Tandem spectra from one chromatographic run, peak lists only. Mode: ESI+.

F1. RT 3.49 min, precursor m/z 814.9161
++++ (> 70 %) | 129.1008, 286.1394, 355.1582, 578.3130
+++ (30–70 %) | 171.0738, 201.1213, 213.0872, 226.1535, 284.1243, 343.1255, 383.1928, 411.1865, 428.2061, 456.2065, 471.3259, 578.8157, 773.4300, 814.9167

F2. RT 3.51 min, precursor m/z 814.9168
++++ (> 70 %) | 226.1559
+++ (30–70 %) | 110.0718, 129.0995, 155.0817, 274.0997, 284.1236, 286.1395, 355.1542, 456.2022, 471.3304, 578.3090, 628.8383, 629.3286, 685.2978, 773.4238, 814.9200
++ (10–30 %) | 171.0766, 217.1113

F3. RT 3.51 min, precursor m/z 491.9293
++++ (> 70 %) | 244.1645
+++ (30–70 %) | 129.1012, 147.1123, 226.1546
++ (10–30 %) | 153.1008, 157.0594, 173.0922, 187.1078, 214.1243, 245.1678, 272.0904, 283.1367, 290.0975, 302.1346, 357.2471, 370.1714, 396.2219, 414.2305

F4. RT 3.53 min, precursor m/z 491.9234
++++ (> 70 %) | 129.1002, 244.1604
++ (10–30 %) | 110.0696, 130.1040, 147.1107, 157.0591, 159.0894, 187.1042, 217.0817, 272.0835, 281.1928, 283.1341, 290.0944, 301.1472, 357.2449, 370.1683, 414.2255, 437.2292

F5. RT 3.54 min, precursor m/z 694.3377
++++ (> 70 %) | 227.0621, 316.1095
+++ (30–70 %) | 129.1006, 245.0715, 258.1423, 288.1132, 387.1446
++ (10–30 %) | 171.1092, 173.1268, 187.0637, 197.1249, 201.1161, 217.0766, 258.1081, 276.1458, 317.1111, 416.1390, 517.3259

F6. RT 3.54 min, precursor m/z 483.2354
++++ (> 70 %) | 481.2528
+++ (30–70 %) | 120.0786
++ (10–30 %) | 113.0685, 129.1002, 186.1203, 217.0775, 260.1893
+ (≤ 10 %) | 155.0781, 161.0688, 181.0574, 204.1271, 243.1667, 244.1606, 251.1096, 268.1395, 283.1736, 317.2163, 414.2665

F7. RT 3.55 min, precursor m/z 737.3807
++++ (> 70 %) | 129.0987, 244.1608
+++ (30–70 %) | 110.0693, 147.1083, 156.0085, 301.1442, 396.2158, 414.2267, 737.3859
++ (10–30 %) | 136.0742, 169.0913, 171.1083, 186.1185, 195.1107, 213.0768, 226.1104, 226.1476, 513.2983

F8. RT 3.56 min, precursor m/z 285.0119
++++ (> 70 %) | 108.0410
+++ (30–70 %) | 156.0061
++ (10–30 %) | 92.0461
+ (≤ 10 %) | 109.0436, 130.0122, 132.0089, 157.0086

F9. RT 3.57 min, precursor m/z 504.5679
++++ (> 70 %) | 129.0975
+++ (30–70 %) | 136.0707, 147.1074, 171.0707, 219.0718, 230.1421, 245.0687
++ (10–30 %) | 102.0512, 104.0493, 114.0512, 130.0824, 199.0642, 217.0741, 227.0568, 247.0668, 250.1084, 310.1649, 424.2049

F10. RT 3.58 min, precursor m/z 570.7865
++++ (> 70 %) | 156.0061
+++ (30–70 %) | 285.0110
++ (10–30 %) | 108.0401, 129.0981, 286.0130, 287.0080
+ (≤ 10 %) | 110.0666, 157.0092, 158.0042, 288.0101

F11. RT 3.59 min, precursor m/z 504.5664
++++ (> 70 %) | 129.0972
++ (10–30 %) | 102.0507, 104.0477, 127.0451, 130.0797, 130.0998, 136.0703, 147.1061, 171.0691, 181.0529, 199.0624, 219.0705, 227.0568, 230.1401, 242.1750, 245.0671, 247.0649, 310.1634

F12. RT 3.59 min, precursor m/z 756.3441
++++ (> 70 %) | 129.0972
+++ (30–70 %) | 245.0688, 358.1089
++ (10–30 %) | 101.0680, 102.0510, 114.0518, 133.0545, 147.1072, 199.0984, 216.1239, 226.1118, 227.0556, 230.1420, 243.0877, 244.1193, 276.1409, 341.2026, 756.3412

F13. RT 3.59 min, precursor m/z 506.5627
++++ (> 70 %) | 129.0970
+++ (30–70 %) | 147.1069, 171.0679
++ (10–30 %) | 102.0512, 104.0481, 110.0658, 114.0491, 127.0453, 130.0805, 136.0697, 181.0540, 185.0489, 199.0624, 217.0716, 219.0690, 230.1390, 245.0672, 310.1625

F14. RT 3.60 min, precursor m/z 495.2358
++++ (> 70 %) | 129.0967
+++ (30–70 %) | 110.0660, 120.0751, 136.0712, 141.0974, 226.1096
++ (10–30 %) | 102.0484, 112.0811, 130.1010, 159.0859, 173.0859, 175.1129, 201.0788, 268.1530, 284.1132, 287.1261, 305.1466, 413.1628

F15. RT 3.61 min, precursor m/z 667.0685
++++ (> 70 %) | 129.0970, 227.0578, 316.1025
+++ (30–70 %) | 143.1120, 187.0641, 217.0734, 245.0685, 288.1073
++ (10–30 %) | 159.0711, 171.0688, 189.0794, 199.0639, 215.0945, 215.1306, 240.1245, 258.0993, 286.0917, 387.1369

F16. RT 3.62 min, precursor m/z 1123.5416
++++ (> 70 %) | 129.0974
+++ (30–70 %) | 226.1096, 244.1195, 1123.5406
++ (10–30 %) | 130.1018, 147.1063, 183.1415, 227.0571, 355.1449, 373.1566, 386.1968, 387.1640, 404.1989, 415.1467, 699.8593, 816.9056, 1031.8164, 1032.4893

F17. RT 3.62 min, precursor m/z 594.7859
++++ (> 70 %) | 129.0974
+++ (30–70 %) | 120.0744, 136.0706, 197.1198, 215.1304, 226.1113, 244.1194
++ (10–30 %) | 102.0513, 104.0484, 157.0891, 158.0903, 159.0849, 159.1061, 185.0845, 203.1119, 226.1478, 231.1056, 342.1111

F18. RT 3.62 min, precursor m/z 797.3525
++++ (> 70 %) | 242.1408
+++ (30–70 %) | 129.0972, 131.1126, 225.1137, 313.1764
++ (10–30 %) | 175.1119, 183.1416, 200.0943, 201.0789, 208.0886, 211.1371, 213.0779, 226.1119, 303.1668, 328.1030, 339.1878, 631.2912, 797.3539

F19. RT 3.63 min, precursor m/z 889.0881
++++ (> 70 %) | 316.1009, 387.1354
+++ (30–70 %) | 227.0585, 245.0676, 288.1066, 388.1348
++ (10–30 %) | 129.0964, 187.0646, 215.0937, 217.0734, 242.1415, 258.1010, 316.1407, 317.1035, 325.1394, 486.2026, 633.2513, 889.0904

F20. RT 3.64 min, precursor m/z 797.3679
++++ (> 70 %) | 242.1451
+++ (30–70 %) | 129.0996, 131.1158
++ (10–30 %) | 173.0897, 183.1451, 208.0942, 211.1404, 213.0812, 214.1509, 225.1187, 226.1172, 243.1461, 303.1721, 313.1816, 339.1969, 631.3043, 632.3013, 672.2717

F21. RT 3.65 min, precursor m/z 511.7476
++++ (> 70 %) | 159.0885
+++ (30–70 %) | 136.0732, 175.1155, 488.2719
++ (10–30 %) | 102.0520, 110.0693, 129.0994, 132.0783, 157.1300, 160.0918, 201.0833, 209.0987, 266.1200, 269.1192, 287.1298, 304.1553, 417.2370
+ (≤ 10 %) | 186.1204

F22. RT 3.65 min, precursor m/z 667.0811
++++ (> 70 %) | 129.0995, 227.0640, 316.1077
+++ (30–70 %) | 102.0522, 143.1157, 183.1431, 189.0840, 217.0775, 245.0730, 288.1135, 298.0986, 387.1443, 622.0204
++ (10–30 %) | 110.0696, 159.0726, 171.1092, 187.0693, 226.1143

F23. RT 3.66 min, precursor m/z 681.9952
++++ (> 70 %) | 159.0883
++ (10–30 %) | 110.0691, 129.0993, 130.0615, 132.0778, 160.0896, 175.1152, 266.1210, 488.2736, 681.9944
+ (≤ 10 %) | 115.0844, 136.0725, 181.1034, 186.1198, 187.0819, 209.0998, 439.7296, 522.3014

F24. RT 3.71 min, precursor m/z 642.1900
++++ (> 70 %) | 129.1014
+++ (30–70 %) | 226.1192
++ (10–30 %) | 167.0803, 183.1473, 185.0907, 197.1264, 199.1075, 209.0881, 213.0869, 215.1366, 230.1121, 240.0941, 240.1320, 244.1264, 373.1664, 387.1936, 595.3130, 602.0208

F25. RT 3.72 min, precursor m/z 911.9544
++++ (> 70 %) | 316.1157, 387.1529
+++ (30–70 %) | 911.9529
++ (10–30 %) | 129.1028, 227.0679, 245.0780, 260.1974, 288.1208, 317.1177, 388.1567, 486.2186
+ (≤ 10 %) | 147.1125, 318.1174, 375.2258, 604.3723, 605.3753, 705.4219, 902.9412

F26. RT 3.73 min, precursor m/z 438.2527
++++ (> 70 %) | 110.0717, 129.1024, 171.1507
+++ (30–70 %) | 143.1174, 171.1130, 209.1012, 228.1359, 266.1619, 310.1775
++ (10–30 %) | 120.0809, 157.0975, 158.0928, 181.1082, 186.0889, 192.0760, 199.1447, 257.1252, 299.1720

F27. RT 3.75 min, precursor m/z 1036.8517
++++ (> 70 %) | 316.1158
+++ (30–70 %) | 387.1526
++ (10–30 %) | 227.0663, 245.0788, 288.1192, 317.1171, 388.1561, 486.2223, 1036.8455
+ (≤ 10 %) | 133.0598, 204.0939, 213.0845, 228.0702, 244.0944, 289.1209, 333.1403, 373.1392, 487.2225

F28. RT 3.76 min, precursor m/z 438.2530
++++ (> 70 %) | 129.1021
+++ (30–70 %) | 110.0717, 143.1188, 171.1511, 187.0714
++ (10–30 %) | 120.0814, 141.1014, 171.1121, 181.1089, 186.0887, 201.1229, 209.1014, 213.0876, 215.1418, 226.1171, 240.1359, 258.1095, 310.1756

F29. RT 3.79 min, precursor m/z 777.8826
++++ (> 70 %) | 227.0637, 316.1127
+++ (30–70 %) | 129.1016
++ (10–30 %) | 133.0609, 143.1171, 173.0900, 187.0708, 189.0828, 199.0726, 201.0840, 213.0823, 215.1023, 226.1177, 244.0912, 245.0759, 288.1161, 317.1181, 387.1526

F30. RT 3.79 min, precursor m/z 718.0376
++++ (> 70 %) | 129.1009
+++ (30–70 %) | 213.0854, 226.1180, 240.1323, 244.1267
++ (10–30 %) | 110.0703, 147.1124, 155.0776, 169.0981, 173.1269, 185.0906, 199.0704, 199.1039, 209.0932, 217.0801, 260.1931, 541.2783, 603.4030

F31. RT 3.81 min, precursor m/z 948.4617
++++ (> 70 %) | 316.1133, 387.1496
+++ (30–70 %) | 227.0649
++ (10–30 %) | 133.0599, 245.0760, 288.1182, 301.1497, 317.1162, 388.1523, 486.2171
+ (≤ 10 %) | 129.1015, 187.0712, 217.0801, 258.1081, 289.1212, 502.1763, 798.3787, 948.4657

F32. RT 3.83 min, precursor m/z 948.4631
++++ (> 70 %) | 316.1132, 387.1497
+++ (30–70 %) | 227.0652, 245.0756, 288.1183
++ (10–30 %) | 133.0599, 187.0708, 301.1496, 317.1168, 388.1510, 486.2167
+ (≤ 10 %) | 129.1018, 143.1173, 228.0679, 258.1076, 304.1133, 369.1417, 948.4707

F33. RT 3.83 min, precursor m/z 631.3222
++++ (> 70 %) | 129.1008, 157.1328, 159.0902, 185.1267
+++ (30–70 %) | 110.0704, 147.1124, 148.0580, 258.1450
++ (10–30 %) | 130.0488, 136.0759, 185.0948, 201.0854, 213.0856, 363.1885, 445.1883, 493.7184, 494.2206, 532.2493

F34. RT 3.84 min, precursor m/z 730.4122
++++ (> 70 %) | 129.1017, 342.1291
+++ (30–70 %) | 141.1008, 181.0954, 183.1477, 199.1048, 211.1436, 213.0857, 413.1670
++ (10–30 %) | 169.0952, 171.1097, 258.1415, 259.0952, 282.1791, 324.1184, 343.1320, 360.1389, 414.1646

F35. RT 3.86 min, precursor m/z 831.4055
++++ (> 70 %) | 227.0637, 316.1112
+++ (30–70 %) | 129.1021, 136.0757, 187.0690, 197.1279, 201.0847, 204.0959, 217.0814, 226.1166, 242.1480, 245.0777, 325.1537, 339.2012, 387.1493, 829.0484
++ (10–30 %) | 211.1415, 388.2173

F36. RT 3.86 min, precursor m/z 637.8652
++++ (> 70 %) | 342.6927, 391.2198
+++ (30–70 %) | 102.0545, 110.0701, 129.1037, 136.0749, 155.0802, 183.1129, 197.1285, 261.1622, 309.6898, 343.1999, 377.2250, 391.7233, 397.2458, 439.7501, 440.2527, 488.2734

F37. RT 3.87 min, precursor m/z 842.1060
++++ (> 70 %) | 739.3849
+++ (30–70 %) | 370.7277, 377.2247, 381.1732, 406.2067, 612.6664, 613.0051, 613.3311, 842.1066
++ (10–30 %) | 110.0718, 141.1027, 147.0754, 181.0953, 187.0776, 230.1072, 284.1249, 613.6663, 739.7180

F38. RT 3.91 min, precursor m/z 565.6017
++++ (> 70 %) | 129.1014
++ (10–30 %) | 102.0552, 120.0797, 130.0853, 147.1132, 185.0916, 213.0863, 215.1373, 226.1182, 240.1341, 243.1340, 244.1283, 262.1385, 344.1273, 409.2068
+ (≤ 10 %) | 110.0707, 136.0772, 227.0643

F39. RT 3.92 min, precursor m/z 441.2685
++++ (> 70 %) | 129.1009
+++ (30–70 %) | 120.0796, 167.0832, 213.0823, 227.1041, 244.1648
++ (10–30 %) | 110.0699, 132.1005, 147.1124, 159.0761, 159.0937, 172.1130, 199.1107, 209.1047, 223.1545, 226.1189, 229.1178, 229.1550

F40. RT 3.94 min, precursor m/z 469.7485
++++ (> 70 %) | 110.0712, 120.0800, 280.1384
+++ (30–70 %) | 169.0965, 176.1055, 209.1016
++ (10–30 %) | 129.1017, 130.0844, 141.1004, 147.1119, 173.1276, 223.1540, 262.1309, 281.1403, 296.1310, 308.1741, 365.2257, 393.2239

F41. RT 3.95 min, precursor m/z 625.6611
++++ (> 70 %) | 623.0300
+++ (30–70 %) | 622.0276
++ (10–30 %) | 540.0027, 541.0082, 624.0298
+ (≤ 10 %) | 110.0703, 120.0808, 129.1005, 280.1382, 331.9539, 393.9714, 415.9696, 475.9899, 477.9888, 478.9919, 558.0154, 559.0190

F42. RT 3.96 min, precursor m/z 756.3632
++++ (> 70 %) | 110.0710, 756.3646
+++ (30–70 %) | 129.1016, 136.0753
++ (10–30 %) | 129.0659, 155.0800, 159.0896, 181.1071, 185.0906, 187.0722, 201.0866, 209.1007, 213.0844, 215.1372, 226.1174, 227.1194, 268.1609, 742.3698

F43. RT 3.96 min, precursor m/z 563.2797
++++ (> 70 %) | 110.0707, 187.0698, 370.1699
+++ (30–70 %) | 129.1021, 159.0759, 209.1013, 209.1372, 216.0961, 237.1315, 240.1321, 287.1337, 300.1510, 308.1702, 441.2069
++ (10–30 %) | 120.0798, 136.0724, 158.0908, 540.2728

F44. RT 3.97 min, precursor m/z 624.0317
++++ (> 70 %) | 622.0291
++ (10–30 %) | 540.0046
+ (≤ 10 %) | 477.9874, 558.0140

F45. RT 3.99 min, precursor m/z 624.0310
++++ (> 70 %) | 622.0291
++ (10–30 %) | 540.0049
+ (≤ 10 %) | 477.9874, 558.0147

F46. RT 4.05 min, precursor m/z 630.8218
++++ (> 70 %) | 129.1012
+++ (30–70 %) | 110.0702, 136.0748, 157.1322, 159.0880, 187.1028, 188.0695, 195.1106, 197.1271, 199.1795, 226.1169, 227.1051, 493.7179
++ (10–30 %) | 159.1144, 167.0826, 185.0919, 185.1259, 530.2578

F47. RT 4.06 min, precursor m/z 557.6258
++++ (> 70 %) | 110.0692, 129.1006, 155.0804
+++ (30–70 %) | 120.0812, 127.0840, 136.0771, 141.0996, 157.0936, 167.0772, 181.0589, 201.1254, 203.1358, 217.0811, 226.1193, 244.1623, 272.1731, 324.1512, 330.1617

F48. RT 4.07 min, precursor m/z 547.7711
++++ (> 70 %) | 129.1017, 173.0553, 201.1226, 288.0822
+++ (30–70 %) | 136.0740, 145.0588, 186.1218, 216.0969, 270.0732, 299.2084, 331.1748, 462.2712
++ (10–30 %) | 127.0489, 198.0848, 229.1179, 349.1854, 373.1660, 401.1636

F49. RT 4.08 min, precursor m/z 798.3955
++++ (> 70 %) | 129.1015, 256.1299, 327.1657, 398.1989
+++ (30–70 %) | 171.1114, 173.0878, 185.0555, 185.0912, 201.1234, 230.1110, 258.1379, 469.2392, 540.2731, 611.3100, 644.3084, 657.3323, 682.3466
++ (10–30 %) | 228.1329

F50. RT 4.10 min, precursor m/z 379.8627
++++ (> 70 %) | 120.0796, 129.1010
++ (10–30 %) | 104.0524, 130.0843, 132.0789, 152.9987, 199.1080, 200.1365, 209.0885, 215.0806, 227.0975, 228.1827, 246.0907, 268.1375, 288.1359, 295.1916, 353.6595, 357.1232

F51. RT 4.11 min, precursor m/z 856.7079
++++ (> 70 %) | 245.0762, 343.2090, 622.0278
+++ (30–70 %) | 129.1013, 217.0832, 227.0660, 227.1041, 238.0870, 242.1098, 244.1292, 272.1704, 379.1270, 397.1324, 415.1435, 416.1495, 468.1670, 486.1808, 701.3196

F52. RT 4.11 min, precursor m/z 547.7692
++++ (> 70 %) | 129.1019
+++ (30–70 %) | 120.0807, 136.0747, 173.0531, 186.1233, 187.1054, 288.0818
++ (10–30 %) | 110.0728, 130.0468, 145.0612, 147.0703, 159.0871, 183.1519, 187.0689, 201.1219, 209.1001, 210.0871, 267.1055

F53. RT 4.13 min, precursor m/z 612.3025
++++ (> 70 %) | 237.1228
+++ (30–70 %) | 110.0708
++ (10–30 %) | 120.0799, 136.0752, 166.0602, 207.1227, 235.1176, 238.1257, 265.1173
+ (≤ 10 %) | 101.0699, 129.1005, 147.1121, 192.1016, 257.1385, 285.1343, 382.1847, 400.1603, 589.3291

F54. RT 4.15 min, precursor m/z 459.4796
++++ (> 70 %) | 110.0712, 136.0754
+++ (30–70 %) | 120.0805, 235.1177, 237.1227
++ (10–30 %) | 129.1016, 130.0854, 147.1126, 166.0605, 192.1018, 207.1230, 257.1386, 285.1343, 400.1606
+ (≤ 10 %) | 162.1018, 174.0910, 195.0863, 225.0976

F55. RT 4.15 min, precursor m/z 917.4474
++++ (> 70 %) | 237.1225, 917.4454
+++ (30–70 %) | 120.0806, 235.1179, 265.1184, 711.8568, 712.3575
++ (10–30 %) | 136.0732, 228.1707, 238.1291, 266.1195, 374.2396, 382.1827, 412.1896, 589.3295, 663.3275, 712.8599, 713.3593

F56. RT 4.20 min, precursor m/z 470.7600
++++ (> 70 %) | 120.0805
++ (10–30 %) | 147.1122, 207.1121, 233.1634, 248.1584, 446.2600
+ (≤ 10 %) | 121.0832, 129.1015, 130.0852, 171.1118, 181.0965, 199.1072, 230.1486, 234.1662, 282.1439, 349.2053, 359.1888, 447.2627

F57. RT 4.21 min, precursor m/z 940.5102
++++ (> 70 %) | 446.2627, 940.5089
+++ (30–70 %) | 129.1016, 229.1535, 348.1898
++ (10–30 %) | 230.1144, 256.1307, 261.1581, 282.1467, 330.1782, 349.1992, 404.1924, 413.1975, 440.2654, 447.2627, 497.2482, 593.3254, 938.4607

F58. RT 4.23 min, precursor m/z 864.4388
++++ (> 70 %) | 185.1280
+++ (30–70 %) | 129.1004, 211.1406, 765.3681
++ (10–30 %) | 136.0729, 157.1329, 169.1366, 173.0919, 173.1278, 183.1460, 186.1306, 199.1062, 201.1230, 212.1045, 252.1379, 567.2546, 765.0526, 864.4499

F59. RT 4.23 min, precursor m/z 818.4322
++++ (> 70 %) | 201.1235, 342.1277
+++ (30–70 %) | 129.1020, 155.0777, 183.1463, 211.1425, 226.0895, 226.1201, 229.1510, 298.1792, 413.1602, 415.1667
++ (10–30 %) | 110.0709, 203.0983, 240.1314, 240.1665, 612.3382, 652.3118

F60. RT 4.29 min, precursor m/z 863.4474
++++ (> 70 %) | 201.1234
+++ (30–70 %) | 129.0997, 173.1288, 183.1481, 272.1596, 861.3892
++ (10–30 %) | 110.0684, 155.0784, 183.1107, 211.1444, 212.1042, 217.0834, 229.1494, 243.1084, 325.1845, 453.2465, 472.1630, 765.3857

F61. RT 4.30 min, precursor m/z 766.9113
++++ (> 70 %) | 173.1276, 201.1216
+++ (30–70 %) | 110.0716, 129.1023, 130.1039, 169.0957, 211.1440, 212.1018, 228.1339, 229.1214, 325.1880, 748.3795
++ (10–30 %) | 104.0626, 167.1175, 183.1466, 187.0785, 233.1732, 569.2819

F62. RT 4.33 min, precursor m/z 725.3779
++++ (> 70 %) | 183.1486, 200.1380
+++ (30–70 %) | 129.1018, 175.1171, 211.1414, 228.1345, 325.1864, 579.2848
++ (10–30 %) | 110.0708, 126.0537, 155.1150, 195.1115, 229.1337, 326.1870, 514.5834, 546.9371, 579.6245, 722.8568

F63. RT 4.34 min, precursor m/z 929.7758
++++ (> 70 %) | 159.0896
+++ (30–70 %) | 155.0828, 173.0903, 200.1017, 201.0857, 218.1133, 258.1086, 341.1572, 371.1265, 469.2173, 558.2632
++ (10–30 %) | 132.0825, 160.0763, 187.0696, 204.0871, 288.1544, 302.1014, 358.1805

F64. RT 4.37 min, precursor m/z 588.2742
++++ (> 70 %) | 129.1014, 217.0802
+++ (30–70 %) | 102.0533, 110.0703, 199.0726, 200.1382, 201.1220, 218.0832, 227.0625, 245.0779, 261.1189
++ (10–30 %) | 104.0545, 159.0913, 186.0887, 187.1097, 244.0907, 295.1746, 427.1810

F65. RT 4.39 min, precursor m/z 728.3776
++++ (> 70 %) | 136.0739, 183.1475, 195.1107, 200.1366, 211.1435
+++ (30–70 %) | 120.0829, 129.1014, 167.1155, 175.1167, 187.1045, 187.1433, 201.1223, 229.1169, 235.1157, 247.1120, 272.1690, 313.1820, 325.1835

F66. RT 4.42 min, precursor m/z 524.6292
++++ (> 70 %) | 120.0799
+++ (30–70 %) | 129.1011, 200.1375, 201.1225, 233.1629, 270.1442
++ (10–30 %) | 102.0528, 103.0566, 121.0825, 159.1091, 187.1084, 187.1431, 212.1392, 213.1565, 253.1347, 261.1541, 263.1377, 278.1494

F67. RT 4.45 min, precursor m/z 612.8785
++++ (> 70 %) | 215.1376
+++ (30–70 %) | 110.0696, 129.1020
++ (10–30 %) | 102.0528, 120.0812, 136.0732, 141.0654, 147.1130, 155.0810, 169.0949, 170.0970, 175.0850, 202.1228, 213.0859, 215.1032, 227.0990, 229.1133, 270.1045

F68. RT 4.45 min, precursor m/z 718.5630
++++ (> 70 %) | 120.0792, 129.1010
+++ (30–70 %) | 110.0706, 145.0596, 148.0605, 169.1345, 181.0610, 183.1151, 185.0887, 185.1659, 256.1646, 343.2081
++ (10–30 %) | 136.0738, 143.1144, 155.0781, 171.0750, 181.0967, 226.1178

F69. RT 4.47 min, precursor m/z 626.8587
++++ (> 70 %) | 624.0315
+++ (30–70 %) | 120.0800, 233.1633
++ (10–30 %) | 121.0818, 129.1029, 136.0754, 159.1112, 185.1265, 187.1440, 201.1221, 229.1163, 261.1576, 270.1432, 288.1567, 335.1885, 623.0305, 625.0334
+ (≤ 10 %) | 542.0164

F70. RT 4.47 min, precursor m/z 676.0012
++++ (> 70 %) | 129.1012, 136.0743, 159.0892
+++ (30–70 %) | 102.0553, 110.0724, 120.0793, 147.1113, 155.0823, 185.0938, 186.1229, 201.1204, 203.0650, 226.1142, 257.1211, 284.1259, 285.1490, 302.1327, 342.1597

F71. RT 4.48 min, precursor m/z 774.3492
++++ (> 70 %) | 129.1024
+++ (30–70 %) | 110.0698, 130.0486, 136.0742, 143.0840, 158.0451, 183.1488, 185.0867, 215.1377, 226.1191, 227.1033, 231.0592, 268.1660, 340.1967, 344.1379, 388.0933, 501.1826, 572.2203

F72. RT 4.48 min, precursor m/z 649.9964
++++ (> 70 %) | 129.1012, 185.1288
+++ (30–70 %) | 110.0695, 120.0805, 136.0719, 157.1336, 159.0906, 167.0831, 171.1122, 183.1494, 185.0907, 186.1267, 187.1061, 188.0704, 199.1804, 201.1239, 213.0852, 292.1350

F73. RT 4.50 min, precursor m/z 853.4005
++++ (> 70 %) | 237.1222, 265.1165
+++ (30–70 %) | 207.1192, 228.1345, 235.1184, 853.3976
++ (10–30 %) | 110.0728, 120.0796, 130.0481, 183.0771, 229.0795, 246.1474, 266.1194, 282.1115, 382.1784, 428.1857, 590.2802, 616.2960

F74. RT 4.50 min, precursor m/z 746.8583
++++ (> 70 %) | 129.1013, 201.1212
+++ (30–70 %) | 120.0802, 130.1023, 136.0775, 141.1020, 171.1113, 173.1264, 174.0524, 202.0803, 215.1375, 217.0809, 226.1172, 229.1194, 300.1538, 371.1932, 438.1865, 455.6811

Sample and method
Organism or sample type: Homo sapiens
MS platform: maXis
Study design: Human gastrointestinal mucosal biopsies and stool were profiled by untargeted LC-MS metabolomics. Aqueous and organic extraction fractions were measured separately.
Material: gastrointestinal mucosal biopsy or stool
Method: aqueous extract, maXis
Project: Human dataset
